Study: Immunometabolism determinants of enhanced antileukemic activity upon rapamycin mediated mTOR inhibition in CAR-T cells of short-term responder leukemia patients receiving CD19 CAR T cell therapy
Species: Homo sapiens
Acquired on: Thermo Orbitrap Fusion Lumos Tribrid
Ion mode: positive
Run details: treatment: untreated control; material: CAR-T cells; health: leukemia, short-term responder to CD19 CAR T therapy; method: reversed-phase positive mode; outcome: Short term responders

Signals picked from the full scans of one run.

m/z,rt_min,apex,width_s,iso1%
132.004,9.62,4.5e5,17,-
171.993,9.63,4.1e5,151,-
311.132,9.63,3.4e5,4,17
182.109,9.64,9.4e5,4,9
125.986,9.64,7.2e5,12,-
136.103,9.64,4.0e5,4,-
709.648,9.66,9.5e5,4,44
855.097,9.66,8.2e5,4,-
732.942,9.66,7.7e5,3,-
733.085,9.66,7.3e5,5,-
733.228,9.66,6.4e5,5,-
854.930,9.66,5.3e5,5,125
114.091,9.66,5.3e5,3,-
855.432,9.66,5.1e5,4,-
993.905,9.66,4.9e5,4,-
994.106,9.66,4.3e5,4,-
621.068,9.66,3.8e5,3,-
733.515,9.66,3.4e5,5,-
710.221,9.67,2.2e6,5,-
827.922,9.67,2.2e6,4,129
828.423,9.67,2.2e6,5,-
710.364,9.67,1.4e6,4,-
621.318,9.67,1.1e6,4,-
828.757,9.67,1.0e6,4,-
621.444,9.67,9.7e5,5,-
621.193,9.67,8.9e5,4,54
710.508,9.67,8.1e5,4,-
827.755,9.67,8.0e5,4,-
993.504,9.67,7.5e5,4,16
993.705,9.67,7.4e5,4,-
993.304,9.67,6.9e5,3,33
733.371,9.67,5.6e5,4,-
130.159,9.67,4.1e5,7,-
993.103,9.67,3.5e5,3,-
621.569,9.68,7.9e5,5,-
343.034,9.68,4.1e5,4,-
360.061,9.68,3.4e5,4,-
1241.628,9.68,3.1e5,3,77
111.020,9.71,5.3e5,42,-
729.090,9.72,4.5e5,4,-
706.083,9.73,1.8e6,4,-
823.595,9.73,1.6e6,5,77
823.428,9.73,1.0e6,5,130
130.159,9.73,9.8e5,4,-
706.512,9.73,9.5e5,4,-
617.949,9.73,8.3e5,4,-
617.823,9.73,7.3e5,2,75
125.986,9.73,7.3e5,6,-
705.796,9.73,6.8e5,3,38
988.111,9.73,6.1e5,3,-
729.376,9.73,5.4e5,3,-
729.234,9.73,4.8e5,3,-
729.519,9.73,4.4e5,4,-
988.312,9.73,4.3e5,5,-
987.911,9.73,3.7e5,5,28
617.697,9.73,3.6e5,3,-
172.956,9.73,3.3e5,37,-
729.663,9.73,3.1e5,4,-
638.330,9.73,3.1e5,4,-
706.226,9.74,1.7e6,5,-
706.369,9.74,1.6e6,4,-
705.939,9.74,1.5e6,4,-
182.985,9.74,1.1e6,36,-
118.086,9.74,1.1e6,2,-
618.073,9.74,8.5e5,3,-
618.199,9.74,5.4e5,5,-
823.260,9.74,4.5e5,4,59
850.603,9.74,4.0e5,4,107
154.990,9.75,1.4e6,35,-
123.040,9.75,3.4e5,16,14
144.982,9.78,2.2e6,16,-
118.086,9.78,1.1e6,2,-
125.986,9.78,6.9e5,5,-
130.966,9.78,4.4e5,9,-
128.951,9.79,7.6e5,151,-
246.170,9.79,5.1e5,9,14
300.202,9.82,1.7e6,5,12
283.175,9.82,1.7e6,5,14
118.086,9.82,1.2e6,12,-
328.233,9.82,6.4e5,5,15
305.157,9.82,5.5e5,4,14
316.212,9.83,1.1e6,4,16
125.986,9.87,7.3e5,7,-
139.075,9.93,3.0e5,48,-
123.040,9.95,3.9e5,23,-
139.982,9.96,2.0e6,4,-
272.186,9.96,3.0e5,6,17
138.091,9.98,1.4e6,18,-
125.986,9.98,6.4e5,2,-
132.004,9.98,4.0e5,53,-
114.091,9.98,3.5e5,9,-
344.228,10.00,2.2e6,4,18
327.201,10.00,1.0e6,4,12
102.034,10.01,3.1e5,52,-
457.266,10.01,3.1e5,6,22
118.086,10.02,1.1e6,2,-
123.080,10.02,5.8e5,28,-
358.207,10.04,4.6e5,6,-
118.086,10.06,1.3e6,7,-
125.060,10.06,6.0e5,5,-
113.096,10.06,3.2e5,5,-
139.982,10.07,1.8e6,40,-
115.075,10.07,4.4e5,2,-
253.126,10.08,3.7e5,4,-
372.186,10.09,3.4e5,5,-
248.222,10.10,7.4e5,4,15
115.075,10.11,1.0e6,7,6
123.080,10.11,5.6e5,6,-
125.986,10.13,7.2e5,9,-
371.227,10.14,6.0e5,5,19
402.233,10.20,4.6e5,5,20
118.086,10.21,1.2e6,7,-
232.154,10.21,3.5e5,21,-
123.080,10.22,6.9e5,4,-
149.023,10.23,3.1e5,24,-
415.254,10.28,5.0e5,4,19
125.986,10.29,6.8e5,11,-
111.020,10.29,5.1e5,15,-
113.964,10.30,1.6e6,9,-
215.125,10.30,9.7e5,7,8
238.201,10.31,3.5e5,7,-
259.116,10.32,7.4e5,4,16
111.020,10.33,4.8e5,2,-
446.260,10.33,3.8e5,6,24
118.086,10.37,1.2e6,11,-
123.080,10.39,8.4e5,9,-
123.040,10.39,4.3e5,139,-
459.280,10.39,3.5e5,5,23
490.286,10.42,4.0e5,7,21
138.091,10.43,1.9e6,11,-
123.080,10.44,8.4e5,4,-
520.333,10.48,1.9e6,5,24
125.986,10.48,6.6e5,5,-
170.118,10.48,3.0e5,5,-
123.080,10.50,8.5e5,5,-
118.086,10.51,1.2e6,3,-
125.986,10.51,6.6e5,115,-
534.312,10.52,3.5e5,6,30
118.086,10.56,1.1e6,6,-
564.359,10.57,1.7e6,5,30
123.080,10.57,9.5e5,4,-
547.332,10.57,3.1e5,4,28
199.988,10.58,5.6e5,192,-
306.191,10.62,8.7e5,34,15
450.270,10.63,3.7e5,6,23
578.338,10.63,3.4e5,6,31
113.964,10.64,1.5e6,10,-
283.115,10.64,4.5e5,40,18
137.096,10.65,4.1e5,15,-
608.385,10.66,1.6e6,5,31
123.080,10.68,1.0e6,5,-
652.411,10.72,1.2e6,5,32
271.131,10.73,5.0e5,4,-
123.080,10.75,1.3e6,4,-
118.086,10.75,9.4e5,4,-
450.270,10.76,4.5e5,6,-
294.191,10.77,7.6e5,34,15
357.236,10.79,6.5e5,4,37
696.438,10.79,4.7e5,5,43
348.722,10.79,3.5e5,5,58
237.149,10.82,1.2e6,6,17
111.080,10.83,8.1e5,7,-
118.086,10.84,9.8e5,6,-
167.013,10.84,5.6e5,203,-
123.080,10.86,1.4e6,7,-
379.249,10.86,8.6e5,4,32
370.735,10.86,4.3e5,4,41
392.749,10.91,3.3e5,4,39
401.262,10.92,7.7e5,5,39
123.080,10.93,1.4e6,4,-
218.139,10.93,5.1e5,7,-
245.138,10.94,7.7e5,4,13
285.131,10.94,6.5e5,11,16
271.115,10.96,7.9e5,41,-
423.275,10.96,5.7e5,6,53
273.167,10.97,1.3e6,7,11
251.185,10.97,1.0e6,7,18
228.232,10.99,3.5e5,5,-
218.212,11.00,6.4e5,4,-
274.201,11.01,4.8e5,28,-
445.288,11.01,4.6e5,4,43
352.233,11.06,1.4e6,31,19
201.112,11.06,4.9e5,6,-
467.301,11.06,4.4e5,4,36
324.202,11.06,3.7e5,25,-
223.094,11.06,3.3e5,7,-
109.101,11.07,1.6e6,6,14
299.110,11.07,1.5e6,5,15
322.186,11.07,6.9e5,5,-
277.128,11.07,4.5e5,4,-
320.115,11.07,3.1e5,4,-
294.155,11.08,8.3e5,5,-
135.080,11.08,5.3e5,9,-
321.131,11.09,8.6e5,9,18
246.170,11.09,4.0e5,14,-
299.149,11.10,7.7e5,9,17
368.228,11.10,3.1e5,21,-
144.175,11.12,3.0e5,4,-
186.222,11.13,1.2e6,5,15
392.228,11.13,5.5e5,8,29
274.165,11.15,8.3e5,23,18
302.196,11.17,7.5e5,13,24
434.275,11.17,6.9e5,6,23
279.120,11.17,4.5e5,23,-
219.138,11.17,4.0e5,6,-
123.080,11.18,1.5e6,8,-
195.101,11.18,3.1e5,44,-
244.154,11.25,3.4e5,33,-
123.080,11.27,1.5e6,4,-
111.020,11.27,9.7e5,53,-
330.161,11.28,4.6e5,27,-
290.196,11.29,7.5e5,22,-
163.133,11.30,1.3e6,5,8
169.977,11.30,9.4e5,209,-
185.115,11.30,7.6e5,4,-
229.144,11.30,4.7e5,11,-
123.080,11.33,1.7e6,4,-
434.275,11.33,5.3e5,5,30
262.165,11.33,4.1e5,23,-
229.107,11.39,3.8e5,8,-
216.159,11.40,5.7e5,4,-
246.134,11.40,4.7e5,9,-
198.149,11.41,8.9e5,4,-
410.275,11.42,3.7e5,18,-
242.175,11.43,1.4e6,6,13
387.199,11.45,7.6e5,17,-
282.168,11.45,4.4e5,5,-
309.227,11.46,1.1e6,6,13
355.063,11.47,1.3e6,5,20
331.209,11.47,7.0e5,7,-
244.191,11.49,5.3e5,22,-
183.078,11.52,3.1e5,5,-
152.016,11.53,1.6e6,5,-
350.236,11.53,3.1e5,49,-
215.128,11.55,6.4e5,6,-
237.110,11.56,3.7e5,19,-
233.079,11.56,3.0e5,5,-
318.228,11.59,5.6e5,13,-
144.138,11.60,1.6e6,6,-
311.165,11.61,9.2e5,55,-
171.149,11.62,5.0e5,12,-
327.160,11.64,5.3e5,58,-
185.117,11.65,3.1e5,57,-
335.147,11.67,6.1e5,8,-
251.146,11.67,4.3e5,52,-
385.147,11.68,7.7e5,4,-
380.191,11.68,4.0e5,5,-
348.238,11.69,5.3e5,18,-
363.165,11.69,3.7e5,4,-
256.154,11.71,3.2e5,10,-
217.957,11.73,4.5e5,5,-
269.157,11.75,2.2e6,53,-
271.172,11.76,1.7e6,63,-
242.175,11.76,6.7e5,5,-
283.190,11.80,1.6e6,16,20
323.184,11.80,1.1e6,27,16
332.225,11.80,3.5e5,57,-
309.149,11.81,6.1e5,53,-
262.238,11.82,6.6e5,4,-
166.159,11.82,4.4e5,4,-
252.157,11.83,1.4e6,4,-
184.170,11.83,6.4e5,4,-
256.191,11.84,1.5e6,6,-
253.162,11.84,6.4e5,59,-
296.184,11.84,3.8e5,6,-
270.160,11.84,3.1e5,47,-
183.138,11.87,3.2e5,10,-
222.147,11.88,7.8e5,6,-
258.170,11.89,4.5e5,15,-
384.295,11.92,8.7e5,7,-
389.251,11.92,3.9e5,6,-
136.022,11.93,5.0e5,13,-
353.145,11.93,3.4e5,3,-
367.269,11.94,6.0e5,7,-
277.107,11.95,5.0e5,5,-
315.179,11.95,3.3e5,22,-
330.191,11.95,3.2e5,73,-
216.196,11.97,8.5e5,5,-
363.178,11.97,3.8e5,43,-
334.222,11.99,7.2e5,32,-
339.179,11.99,4.0e5,59,-
314.196,11.99,3.5e5,8,-
111.020,12.02,1.5e6,44,-
229.144,12.02,7.8e5,6,-
263.164,12.03,1.0e6,20,-
281.175,12.04,1.1e6,59,19
316.212,12.06,7.3e5,25,-
321.168,12.07,1.6e6,24,18
272.186,12.08,3.1e5,11,-
258.206,12.09,6.1e5,24,-
339.184,12.12,1.5e6,4,24
311.270,12.14,1.4e6,5,27
241.180,12.14,4.4e5,12,-
334.186,12.16,1.4e6,14,-
213.148,12.16,1.0e6,21,-
230.175,12.16,8.8e5,7,-
466.228,12.16,6.6e5,4,-
471.183,12.17,7.3e5,4,-
339.141,12.18,5.8e5,24,-
413.178,12.18,4.6e5,19,-
257.057,12.19,1.3e6,4,-
323.147,12.19,1.2e6,9,17
274.084,12.19,6.5e5,3,-
408.223,12.19,6.3e5,20,-
279.039,12.19,5.1e5,4,-
299.185,12.19,4.7e5,31,-
159.080,12.19,4.2e5,4,-
198.185,12.21,1.3e6,4,-
270.185,12.21,1.0e6,4,-
180.175,12.21,7.1e5,4,-
163.148,12.21,4.7e5,8,-
268.227,12.21,3.1e5,9,-
102.034,12.26,5.2e5,155,-
227.164,12.27,4.4e5,10,-
253.105,12.28,4.5e5,6,-
214.253,12.31,1.2e6,6,18
482.259,12.31,3.1e5,9,-
200.237,12.33,1.3e6,4,-
425.311,12.33,4.2e5,5,-
300.181,12.33,4.0e5,13,-
232.191,12.33,3.5e5,4,-
442.337,12.34,1.4e6,6,26
179.143,12.34,5.3e5,11,-
236.162,12.35,1.8e6,6,18
197.154,12.35,8.9e5,8,-
215.164,12.35,5.4e5,5,-
415.232,12.35,3.8e5,62,-
230.248,12.36,1.6e6,5,-
327.142,12.36,1.0e6,14,-
286.958,12.36,7.2e5,6,-
383.168,12.36,4.1e5,62,-
284.961,12.37,6.6e5,4,-
350.217,12.38,8.4e5,11,-
396.171,12.38,4.2e5,6,-
322.186,12.39,1.0e6,10,-
396.223,12.39,7.9e5,12,-
464.285,12.39,3.1e5,49,-
401.178,12.40,1.1e6,15,18
392.264,12.40,4.8e5,13,-
475.215,12.40,4.7e5,11,-
379.173,12.40,3.7e5,116,-
424.254,12.41,3.2e5,23,-
243.159,12.43,8.5e5,5,-
268.191,12.43,5.2e5,4,-
470.259,12.43,4.9e5,6,-
256.191,12.44,5.0e5,4,-
272.258,12.45,9.5e5,4,-
533.257,12.45,4.8e5,28,-
238.180,12.45,4.2e5,4,-
228.196,12.46,3.1e5,3,-
349.162,12.47,4.0e5,13,-
440.322,12.47,3.9e5,6,-
200.237,12.48,9.3e5,4,-
225.185,12.48,3.6e5,57,-
344.207,12.49,1.0e6,5,-
383.174,12.49,7.5e5,4,-
167.143,12.49,5.9e5,7,-
452.249,12.49,3.4e5,30,-
288.290,12.50,2.0e6,4,19
311.222,12.50,1.4e6,20,21
293.137,12.50,5.5e5,30,-
185.154,12.50,3.2e5,8,-
466.301,12.50,3.1e5,19,-
401.158,12.50,3.1e5,13,-
261.110,12.51,5.4e5,6,-
529.262,12.52,5.5e5,30,-
163.075,12.52,3.7e5,15,-
1049.075,12.52,3.4e5,4,-
288.254,12.52,3.1e5,8,-
351.215,12.53,9.3e5,40,-
408.259,12.53,6.2e5,25,-
288.217,12.53,3.3e5,19,-
214.253,12.54,1.3e6,5,15
557.220,12.54,6.3e5,4,-
271.190,12.54,6.1e5,10,-
335.184,12.54,4.1e5,86,-
552.265,12.54,4.0e5,4,-
365.194,12.55,6.2e5,112,-
304.212,12.55,3.4e5,36,-
443.225,12.58,1.6e6,43,-
258.206,12.58,5.5e5,4,-
240.196,12.58,4.7e5,4,-
151.148,12.58,3.3e5,8,-
305.174,12.58,3.2e5,5,-
199.169,12.59,1.2e6,55,-
297.186,12.59,7.2e5,59,-
289.293,12.59,3.3e5,2,-
230.248,12.61,1.0e6,4,-
444.228,12.61,4.4e5,33,-
297.170,12.63,1.1e6,8,-
358.222,12.63,4.3e5,132,-
407.242,12.63,3.0e5,13,-
263.164,12.64,8.5e5,6,-
591.299,12.66,4.2e5,47,-
313.181,12.67,4.5e5,56,-
274.201,12.68,4.4e5,9,-
500.379,12.70,1.4e6,6,28
192.138,12.70,4.2e5,3,-
362.181,12.71,3.5e5,4,-
295.170,12.72,1.2e6,60,-
